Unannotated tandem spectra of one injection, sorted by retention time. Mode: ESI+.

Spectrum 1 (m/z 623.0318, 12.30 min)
540.0055(100.0%)
623.0322(86.6%)
477.9901(32.4%)
558.0150(30.3%)
475.9933(18.8%)
455.9900(18.4%)
393.9666(17.4%)
413.9736(13.6%)
541.0096(12.4%)
331.9532(10.9%)
415.9717(10.8%)
351.9606(9.0%)
289.9402(7.4%)
290.9323(6.1%)
333.9446(6.0%)
457.9853(5.6%)
269.9352(5.5%)
373.9648(5.3%)
329.9583(5.1%)
395.9650(4.9%)
559.0302(4.9%)
353.9557(4.6%)
311.9432(4.2%)

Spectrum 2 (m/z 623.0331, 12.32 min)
540.0058(100.0%)
623.0321(98.9%)
477.9875(43.5%)
558.0148(33.9%)
475.9918(24.2%)
393.9688(23.3%)
455.9861(17.2%)
415.9734(15.3%)
413.9730(12.1%)
351.9607(11.6%)
331.9519(10.6%)
541.0090(9.7%)
559.0215(8.2%)
371.9668(6.0%)
311.9448(6.0%)
289.9435(5.5%)
395.9656(5.3%)
204.9745(5.3%)
414.9669(5.0%)
478.9865(4.1%)
457.9904(4.1%)

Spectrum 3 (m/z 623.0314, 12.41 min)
540.0057(100.0%)
623.0319(95.0%)
477.9895(38.6%)
558.0164(28.8%)
475.9930(25.4%)
455.9872(19.9%)
393.9702(18.2%)
415.9723(16.9%)
413.9771(13.5%)
541.0063(12.6%)
351.9576(8.7%)
331.9530(8.5%)
289.9449(7.7%)
457.9811(6.8%)
353.9517(5.8%)
287.9505(5.7%)
478.9898(4.5%)
291.9386(4.3%)
269.9365(4.3%)
395.9646(4.2%)

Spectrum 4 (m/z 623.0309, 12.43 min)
540.0061(100.0%)
623.0322(77.9%)
477.9891(41.5%)
558.0166(34.4%)
475.9940(24.2%)
393.9698(22.6%)
455.9871(20.1%)
415.9720(13.7%)
413.9766(13.5%)
331.9533(11.7%)
541.0072(10.6%)
351.9583(8.3%)
289.9426(7.4%)
457.9824(7.0%)
559.0208(5.5%)
373.9603(4.9%)
353.9540(4.7%)
290.9270(4.7%)
291.9376(4.6%)
395.9677(4.6%)
287.9466(4.5%)
309.9515(4.4%)
274.9310(4.4%)
269.9356(4.3%)
333.9496(4.2%)
478.9860(4.2%)

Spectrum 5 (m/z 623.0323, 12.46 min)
540.0060(100.0%)
623.0325(96.6%)
477.9887(38.0%)
558.0177(33.4%)
393.9707(24.5%)
455.9880(21.2%)
475.9928(19.7%)
413.9779(14.1%)
415.9714(13.3%)
541.0087(11.3%)
331.9544(11.0%)
351.9595(8.2%)
457.9825(6.7%)
289.9429(6.2%)
478.9857(5.5%)
353.9545(5.4%)
287.9486(4.8%)
125.9937(4.4%)
329.9597(4.3%)
269.9364(4.3%)
290.9315(4.2%)

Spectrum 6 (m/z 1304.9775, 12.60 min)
701.9622(100.0%)
703.9685(35.9%)
1304.9802(23.5%)
622.0259(17.4%)
683.9556(14.1%)
702.9680(13.7%)
711.9592(9.9%)
704.9622(7.3%)
701.8669(6.8%)
705.9741(6.7%)
266.9138(5.1%)
1200.2097(4.0%)

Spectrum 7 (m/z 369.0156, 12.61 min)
275.1505(100.0%)
351.9641(83.4%)
311.9463(75.2%)
99.9931(73.7%)
148.0888(69.2%)
299.9611(61.7%)
270.9816(58.6%)
225.8866(57.9%)
339.2131(54.9%)
355.9672(54.2%)
307.9950(52.6%)
314.2466(52.6%)
320.9946(52.6%)
310.9915(51.9%)
282.3093(51.1%)
239.8520(49.6%)
236.0365(48.1%)

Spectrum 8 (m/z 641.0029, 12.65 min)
602.0197(100.0%)
641.0039(26.8%)
603.0274(20.8%)
622.0605(16.0%)
250.9368(12.9%)
174.8984(12.3%)
438.0744(9.4%)
180.0079(8.8%)
582.0195(8.6%)
525.9125(8.3%)
311.9493(8.1%)
585.8201(8.0%)
455.7667(6.9%)
602.3844(6.7%)
609.7952(6.7%)
334.8058(6.5%)
367.8613(6.4%)
478.7518(6.4%)
478.9604(6.4%)
254.9172(6.3%)

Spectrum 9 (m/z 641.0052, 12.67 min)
602.0242(100.0%)
603.0413(26.3%)
622.0292(22.8%)
582.0222(12.2%)
248.8943(11.4%)
120.0808(8.1%)
566.7084(7.6%)
455.0769(7.4%)
396.2195(6.7%)
519.8768(6.5%)
414.8599(6.4%)
214.9376(6.3%)
232.8972(6.3%)
496.4114(6.3%)
537.9993(6.2%)
354.8185(6.1%)
261.0406(6.0%)
348.8529(6.0%)
602.9828(6.0%)
528.8542(5.9%)
283.0323(5.7%)

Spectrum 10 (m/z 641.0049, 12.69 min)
602.0265(100.0%)
622.0285(19.3%)
603.0152(14.1%)
540.0005(8.7%)
582.0198(7.8%)
456.0003(6.3%)
252.9348(5.8%)
470.2934(5.8%)
496.1935(5.8%)
185.9450(5.7%)
536.9772(5.2%)
242.9546(5.0%)
271.9331(4.9%)
356.8662(4.9%)
469.1785(4.9%)
508.7077(4.9%)
536.9173(4.9%)
389.9870(4.8%)
497.2883(4.8%)
217.1235(4.8%)
592.9954(4.8%)
371.8640(4.7%)
219.9959(4.6%)
535.9252(4.6%)
562.0032(4.5%)
150.9406(4.4%)

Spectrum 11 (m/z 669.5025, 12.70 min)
622.0305(100.0%)
623.0320(13.5%)
602.0142(12.7%)
540.0072(7.8%)
621.9520(6.7%)
633.7374(4.7%)
519.9954(4.6%)
378.8904(4.3%)
155.0085(4.0%)
569.8119(4.0%)

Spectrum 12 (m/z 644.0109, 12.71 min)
602.0257(100.0%)
644.0164(94.8%)
582.0123(34.0%)
518.0078(17.8%)
603.0303(14.5%)
622.0283(13.0%)
393.9666(10.0%)
540.0205(8.7%)
455.9644(8.5%)
438.2480(8.4%)
617.9642(8.4%)
538.0240(8.3%)
477.9906(8.1%)
637.9662(7.8%)
497.9956(7.0%)
373.9598(6.9%)
467.1581(6.6%)
639.9691(6.5%)
517.9589(6.1%)
337.2202(6.0%)
149.0645(5.9%)
520.0034(5.9%)
523.3478(5.9%)
524.9569(5.9%)
539.0244(5.7%)
206.9695(5.6%)
248.9881(5.6%)
599.7399(5.6%)

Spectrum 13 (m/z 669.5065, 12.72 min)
622.0312(100.0%)
602.0297(28.0%)
623.0317(10.3%)
250.9436(9.5%)
539.9965(9.5%)
650.8593(6.1%)
582.0341(6.0%)
582.7565(5.0%)
649.0038(4.6%)
467.4065(4.5%)
579.0864(4.5%)
589.3023(4.5%)
641.5162(4.4%)
641.4853(4.4%)
625.0133(4.3%)
583.4301(4.2%)
558.0181(4.1%)
648.4913(4.1%)
566.7190(4.0%)

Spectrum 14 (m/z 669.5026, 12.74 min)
622.0232(100.0%)
602.0221(34.4%)
623.0281(20.1%)
640.9958(11.3%)
641.5146(8.6%)
540.0174(8.3%)
648.9967(6.5%)
603.0214(5.6%)
621.9310(5.5%)
630.9670(5.3%)
361.0116(5.1%)
505.7502(4.6%)
518.9949(4.6%)
250.9349(4.5%)
554.6634(4.5%)
144.9893(4.1%)

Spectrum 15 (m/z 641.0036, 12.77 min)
602.0211(100.0%)
603.0203(21.8%)
641.0001(17.1%)
582.0137(14.2%)
540.0092(11.2%)
622.0291(8.4%)
637.9673(5.4%)
510.3581(5.3%)
454.0105(5.1%)
601.8782(5.0%)
548.2055(4.3%)
393.9650(4.2%)
621.8794(4.2%)
550.9863(4.0%)

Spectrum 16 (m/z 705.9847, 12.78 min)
644.0142(100.0%)
602.0304(40.0%)
705.9804(35.3%)
622.0334(29.3%)
645.0122(27.3%)
483.8385(8.9%)
305.9361(7.8%)
469.7407(7.7%)
521.6526(7.6%)
519.9987(7.2%)
393.9578(7.1%)
685.9729(7.1%)
581.9932(7.0%)
266.9085(6.9%)
586.6866(6.8%)
395.9573(6.5%)
554.4029(6.5%)
597.1127(6.4%)
224.9451(6.3%)
339.2390(6.1%)
133.9517(5.7%)
507.2382(5.6%)
471.3394(5.4%)
538.8754(5.4%)
617.6423(5.2%)
656.0004(5.2%)
603.0599(5.1%)

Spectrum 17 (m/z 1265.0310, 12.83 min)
644.0123(100.0%)
622.0314(34.2%)
645.0103(27.1%)
623.0092(8.3%)
1114.2743(7.4%)
705.9659(6.9%)
722.9833(6.9%)
1097.6594(6.8%)
556.2463(6.6%)
175.0266(6.4%)
941.1542(6.4%)
598.3831(5.8%)
922.1374(5.3%)

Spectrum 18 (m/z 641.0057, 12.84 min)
602.0189(100.0%)
603.0307(11.1%)
622.0316(8.7%)
622.0046(7.6%)
641.0100(6.9%)
539.9989(6.4%)
518.0292(6.1%)
582.0060(5.5%)
637.9796(4.9%)
517.9973(4.4%)
210.9192(4.2%)
486.0888(4.2%)
604.0139(4.1%)

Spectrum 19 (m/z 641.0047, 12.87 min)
602.0261(100.0%)
603.0366(16.6%)
604.0434(8.1%)
582.0293(8.0%)
540.0056(6.4%)
583.0253(5.4%)
541.0139(4.4%)
622.0418(4.4%)
517.9993(4.2%)

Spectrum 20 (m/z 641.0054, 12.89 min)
602.0253(100.0%)
603.0362(20.3%)
640.9962(15.1%)
582.0233(7.0%)
538.0107(5.6%)
455.9835(5.4%)
540.0119(4.9%)
562.0161(4.9%)
518.0006(4.7%)
622.0201(4.5%)
331.9427(4.1%)

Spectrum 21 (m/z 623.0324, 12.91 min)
540.0037(100.0%)
623.0280(78.5%)
477.9882(38.7%)
558.0149(34.9%)
393.9686(26.3%)
475.9930(24.0%)
455.9850(22.1%)
413.9759(15.1%)
331.9534(13.7%)
415.9720(13.2%)
541.0068(11.3%)
351.9584(10.6%)
289.9427(7.4%)
457.9814(5.8%)
353.9551(5.4%)
290.9262(4.9%)
395.9647(4.5%)
329.9563(4.5%)
333.9479(4.4%)
287.9475(4.3%)
559.0156(4.2%)
269.9362(4.2%)
478.9819(4.1%)

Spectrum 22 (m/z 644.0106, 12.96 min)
602.0263(100.0%)
644.0187(69.7%)
518.0094(21.1%)
603.0359(16.9%)
582.0275(15.1%)
539.9943(13.4%)
617.9656(9.4%)
393.9649(6.9%)
583.0275(6.0%)
562.0123(5.6%)
538.0151(5.6%)
290.9258(4.7%)
637.9830(4.7%)
455.9866(4.6%)
309.9479(4.4%)
639.9564(4.2%)
583.3760(4.1%)

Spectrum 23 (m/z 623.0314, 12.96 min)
623.0328(100.0%)
540.0054(96.8%)
477.9881(34.5%)
558.0170(30.6%)
475.9927(21.2%)
393.9698(18.8%)
455.9860(15.7%)
415.9726(12.5%)
413.9777(12.0%)
541.0092(11.8%)
331.9543(8.2%)
351.9608(7.2%)
289.9431(6.1%)
457.9825(5.7%)
478.9883(4.7%)
559.0190(4.1%)

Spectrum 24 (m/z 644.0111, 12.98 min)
602.0254(100.0%)
644.0078(65.1%)
603.0331(13.1%)
518.0093(12.2%)
639.9707(10.0%)
582.0107(8.6%)
455.9922(6.8%)
457.9743(6.6%)
188.0119(6.2%)
125.9919(6.2%)
540.0034(5.9%)
393.9760(5.5%)
541.9777(4.8%)
619.9828(4.6%)
617.9682(4.6%)
266.9312(4.4%)
290.9266(4.4%)
458.0461(4.4%)
538.0347(4.3%)
373.9548(4.3%)
517.9695(4.1%)

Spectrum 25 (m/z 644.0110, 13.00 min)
602.0250(100.0%)
644.0099(68.2%)
582.0187(14.6%)
637.9617(10.7%)
517.9843(10.5%)
248.9814(10.5%)
622.0212(8.9%)
455.9843(8.8%)
603.0330(8.8%)
540.0061(7.4%)
319.0098(5.9%)
287.9503(5.8%)
417.2267(5.7%)
477.9925(5.5%)
562.0029(5.4%)
212.9240(5.2%)
518.0249(5.2%)
123.1186(5.1%)
245.9448(4.9%)
512.7637(4.9%)
538.0166(4.8%)
435.9819(4.7%)
503.2007(4.5%)
208.9642(4.3%)
310.9604(4.3%)
351.9703(4.3%)
274.8845(4.2%)
334.9490(4.1%)

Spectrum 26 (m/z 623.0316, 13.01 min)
623.0323(100.0%)
540.0064(89.5%)
477.9897(35.3%)
558.0170(30.1%)
393.9705(19.9%)
475.9940(18.9%)
455.9887(16.1%)
415.9736(14.0%)
413.9787(12.2%)
541.0102(11.7%)
331.9518(10.5%)
351.9576(7.4%)
289.9434(5.7%)
457.9837(5.3%)
478.9872(4.4%)
287.9465(4.2%)
559.0201(4.0%)
373.9647(3.7%)
353.9564(3.7%)
269.9371(3.7%)

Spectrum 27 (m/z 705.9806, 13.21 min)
644.0110(100.0%)
705.9868(51.2%)
602.0181(32.9%)
582.0177(13.5%)
645.0199(13.2%)
622.0191(12.5%)
517.9974(11.9%)
685.9543(10.4%)
102.9701(7.5%)
603.0370(7.3%)
646.0113(5.9%)
467.9951(5.8%)
250.0242(5.7%)
186.9614(5.1%)
410.0734(5.1%)
553.9461(4.9%)

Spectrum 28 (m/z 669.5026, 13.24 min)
622.0300(100.0%)
602.0327(20.9%)
623.0338(16.5%)
641.0219(12.9%)
540.0005(12.1%)
603.0325(11.1%)
638.9908(9.5%)
477.9842(8.4%)
624.0519(7.3%)
582.0201(6.1%)
415.9688(5.0%)
542.7633(4.8%)

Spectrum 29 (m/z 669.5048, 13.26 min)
622.0334(100.0%)
602.0281(35.3%)
540.0069(22.1%)
623.0410(20.1%)
640.9975(15.6%)
622.9846(8.9%)
382.9477(8.6%)
582.0264(7.1%)
603.0239(6.8%)
485.1695(6.6%)
624.0065(6.4%)
641.4585(6.3%)
652.5023(6.3%)
619.0059(6.2%)
581.9130(6.0%)
656.9897(6.0%)
659.9692(5.9%)
648.9986(5.7%)
416.8161(5.6%)
572.1481(5.5%)

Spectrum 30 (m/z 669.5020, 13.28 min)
622.0325(100.0%)
602.0199(32.6%)
623.0257(17.8%)
540.0125(8.4%)
621.9601(7.6%)
624.0387(7.5%)
477.9919(6.0%)
437.2490(5.9%)
610.2536(5.6%)
637.9801(5.5%)
479.0002(5.3%)
330.0068(5.2%)
641.0164(5.2%)
415.9586(5.0%)
453.3902(4.6%)
649.0091(4.4%)
659.9755(4.4%)

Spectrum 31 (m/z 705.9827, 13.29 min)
644.0112(100.0%)
705.9827(54.1%)
602.0239(46.2%)
645.0078(23.3%)
622.0336(12.2%)
517.9210(5.6%)
402.9042(5.1%)

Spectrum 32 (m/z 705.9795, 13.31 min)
644.0170(100.0%)
602.0283(42.2%)
582.0200(17.9%)
645.0186(15.7%)
603.0444(12.8%)
643.9393(7.6%)
518.0051(7.1%)
583.0130(6.5%)
330.9316(6.2%)
452.8649(6.2%)
663.3942(5.8%)
578.7037(5.3%)
296.9457(5.1%)

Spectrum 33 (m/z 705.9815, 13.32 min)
644.0154(100.0%)
602.0256(82.1%)
705.9790(38.4%)
645.0153(18.7%)
685.9736(16.8%)
603.0302(12.4%)
622.0449(10.7%)
581.9551(8.1%)
582.0373(7.7%)
704.0187(7.5%)
639.9943(7.2%)
599.9670(7.0%)
455.9965(6.9%)
547.0049(5.7%)
393.9734(5.5%)

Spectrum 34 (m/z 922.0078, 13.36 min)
922.0073(100.0%)
622.0213(12.9%)
314.8462(7.1%)
798.0853(6.8%)
266.8923(6.6%)
159.0865(6.2%)
305.1751(6.1%)
582.0109(6.1%)
602.0312(5.9%)
213.0029(5.5%)
674.2467(5.5%)
301.1972(5.2%)

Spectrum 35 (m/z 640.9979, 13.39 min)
602.0150(100.0%)
582.0018(10.3%)
637.9465(9.4%)
637.9844(9.2%)
604.0159(8.9%)
603.0228(8.8%)
517.9879(8.7%)
539.9976(7.8%)
561.9803(5.5%)
432.8166(5.4%)
477.9700(5.3%)
161.0562(5.2%)
587.9904(5.1%)
344.9485(5.0%)
379.0141(4.8%)
458.9566(4.4%)
622.0236(4.4%)

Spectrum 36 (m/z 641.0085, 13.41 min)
602.0344(100.0%)
602.0042(94.2%)
602.1011(25.4%)
601.9304(24.0%)
541.9871(18.6%)
539.9949(14.7%)
477.9707(14.1%)
603.0677(12.8%)
329.9630(11.0%)
603.0220(10.9%)
301.0138(9.2%)
517.9629(9.2%)
617.9449(9.0%)
133.9697(8.9%)
320.9923(8.9%)
435.0172(8.6%)
603.9792(8.3%)
331.2508(8.2%)

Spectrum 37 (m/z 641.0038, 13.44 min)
602.0214(100.0%)
640.9995(17.6%)
603.0334(8.3%)
582.0297(7.5%)
351.0354(5.7%)
331.9400(5.5%)
263.9406(5.3%)
619.9568(5.3%)
540.0217(5.0%)
518.0070(4.9%)
496.9803(4.7%)
562.0281(4.1%)

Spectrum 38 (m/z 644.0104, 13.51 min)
602.0209(100.0%)
644.0154(91.2%)
603.0215(14.0%)
638.0004(9.6%)
457.9909(8.4%)
541.9970(8.0%)
617.9726(8.0%)
619.9512(7.0%)
149.9691(6.7%)
521.9969(6.6%)
349.9792(5.9%)
558.1962(5.9%)
557.9539(5.8%)
331.9685(5.6%)
458.9853(5.3%)
332.9331(5.2%)
581.9489(5.1%)
597.9486(5.0%)
209.9759(4.9%)
393.9581(4.8%)
274.9279(4.7%)
391.9767(4.7%)
563.0303(4.6%)

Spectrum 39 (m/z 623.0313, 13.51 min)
540.0063(100.0%)
623.0316(98.5%)
477.9893(35.3%)
558.0164(31.7%)
393.9704(21.2%)
475.9937(20.4%)
455.9884(18.5%)
413.9760(14.9%)
415.9718(12.7%)
541.0094(12.7%)
331.9532(11.9%)
351.9585(7.6%)
289.9436(6.9%)
457.9842(6.1%)
269.9376(4.8%)
478.9899(4.8%)
353.9547(4.3%)

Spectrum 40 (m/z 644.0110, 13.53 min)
644.0136(100.0%)
602.0200(66.4%)
603.0275(23.3%)
601.9659(16.5%)
393.9720(15.8%)
582.0124(15.5%)
518.0023(11.0%)
637.9708(10.5%)
455.9831(10.3%)
539.9937(7.9%)
639.9784(6.7%)
583.0344(6.4%)
477.9965(6.2%)
519.9919(6.1%)
453.9809(6.0%)
337.2096(5.9%)
562.0170(5.9%)
599.8899(5.9%)
538.0307(5.7%)
419.8476(5.6%)
287.9579(5.1%)
188.9200(5.0%)
435.9769(4.9%)
618.9866(4.9%)
99.9975(4.8%)
375.0067(4.8%)
517.9379(4.7%)
601.8656(4.7%)

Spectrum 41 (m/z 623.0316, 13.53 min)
540.0042(100.0%)
623.0304(93.1%)
477.9872(35.0%)
558.0150(28.9%)
475.9919(21.4%)
393.9673(19.2%)
455.9865(17.1%)
415.9710(11.9%)
413.9754(11.1%)
541.0085(10.5%)
331.9525(10.0%)
351.9587(9.0%)
457.9824(5.7%)
289.9424(5.3%)
353.9536(5.1%)
559.0165(5.0%)
478.9839(4.4%)
287.9469(4.3%)
290.9283(4.1%)
269.9364(4.1%)

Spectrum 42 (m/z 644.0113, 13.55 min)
602.0212(100.0%)
644.0082(93.2%)
582.0157(23.7%)
517.9990(17.3%)
540.0140(14.6%)
603.0295(12.8%)
639.9862(12.4%)
538.0291(8.6%)
393.9595(7.5%)
561.9720(7.3%)
371.9661(7.1%)
455.9846(6.7%)
227.8937(6.6%)
274.9318(6.6%)
444.7462(6.5%)
164.0064(6.4%)
641.0179(6.4%)
622.0364(6.2%)
519.9982(6.0%)
631.9447(6.0%)
479.9952(5.8%)
242.9445(5.4%)
267.9290(5.3%)
287.9657(5.2%)
500.7759(5.2%)
373.9576(5.1%)
617.9573(5.0%)
271.9243(4.9%)

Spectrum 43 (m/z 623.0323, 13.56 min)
623.0327(100.0%)
540.0059(99.6%)
477.9895(35.2%)
558.0162(33.2%)
393.9703(23.5%)
475.9934(21.0%)
455.9877(19.4%)
415.9721(15.7%)
413.9768(13.4%)
541.0093(12.2%)
331.9541(8.8%)
351.9597(8.7%)
457.9830(7.2%)
478.9880(4.9%)
353.9547(4.9%)
289.9439(4.6%)
269.9369(4.6%)

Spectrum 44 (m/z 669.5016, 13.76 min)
622.0340(100.0%)
602.0259(42.2%)
623.0381(19.2%)
477.9831(10.0%)
582.0143(7.9%)
247.9296(6.8%)
442.9897(6.4%)
313.9523(6.0%)
393.9698(6.0%)
603.0416(5.9%)
118.9869(5.8%)
330.9812(5.8%)
267.0844(5.7%)
300.9874(5.6%)
622.9677(5.6%)
388.0406(5.4%)
500.0157(5.1%)

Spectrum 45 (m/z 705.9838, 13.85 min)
644.0141(100.0%)
602.0233(59.7%)
705.9910(56.6%)
645.0060(13.3%)
582.0206(12.9%)
685.9918(10.8%)
363.0182(8.0%)
677.9827(7.8%)
622.0391(7.4%)
455.9917(6.8%)
614.0008(6.6%)
603.0180(6.3%)
371.9057(5.8%)
457.1568(5.4%)
517.9955(5.4%)
583.0250(5.2%)
640.0043(5.1%)
539.9767(5.0%)

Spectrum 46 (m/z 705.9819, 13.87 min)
644.0073(100.0%)
705.9828(68.6%)
602.0267(46.5%)
645.0104(17.4%)
582.0240(11.2%)
603.0206(7.9%)
602.5334(7.7%)
539.9855(6.4%)
625.9573(6.4%)
685.9738(6.1%)
622.0309(6.0%)
441.1296(5.5%)
351.9603(5.4%)
488.7596(5.3%)
519.9907(5.3%)
603.0560(5.3%)
476.9658(5.2%)
396.9689(4.8%)

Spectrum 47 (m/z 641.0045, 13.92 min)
602.0228(100.0%)
640.9997(22.1%)
603.0101(11.2%)
538.0010(7.8%)
540.0103(7.2%)
582.0208(6.6%)
455.9962(6.6%)
637.9781(6.2%)
562.0201(4.0%)

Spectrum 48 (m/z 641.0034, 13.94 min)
602.0213(100.0%)
603.0367(10.7%)
604.0237(8.2%)
518.0070(6.9%)
540.0007(6.6%)
520.0170(4.1%)

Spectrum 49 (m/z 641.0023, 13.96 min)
602.0186(100.0%)
603.0279(13.1%)
640.9971(7.8%)
539.9873(5.6%)
540.0278(5.3%)
582.0209(5.0%)
517.9949(4.1%)

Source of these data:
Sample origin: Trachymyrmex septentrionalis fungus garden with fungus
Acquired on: maXis
Study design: Fungus gardens of the ant Trachymyrmex septentrionalis colonized with the fungal strain JKS1884 were deconstructed into many sub-samples and extracted for metabolomics. The design maps chemistry across fungus garden pieces, with ants, blanks and standards as controls.
Method: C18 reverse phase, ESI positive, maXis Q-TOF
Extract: dichloromethane-methanol 2:1
Strain: JKS1884
Material: fungus garden
Title: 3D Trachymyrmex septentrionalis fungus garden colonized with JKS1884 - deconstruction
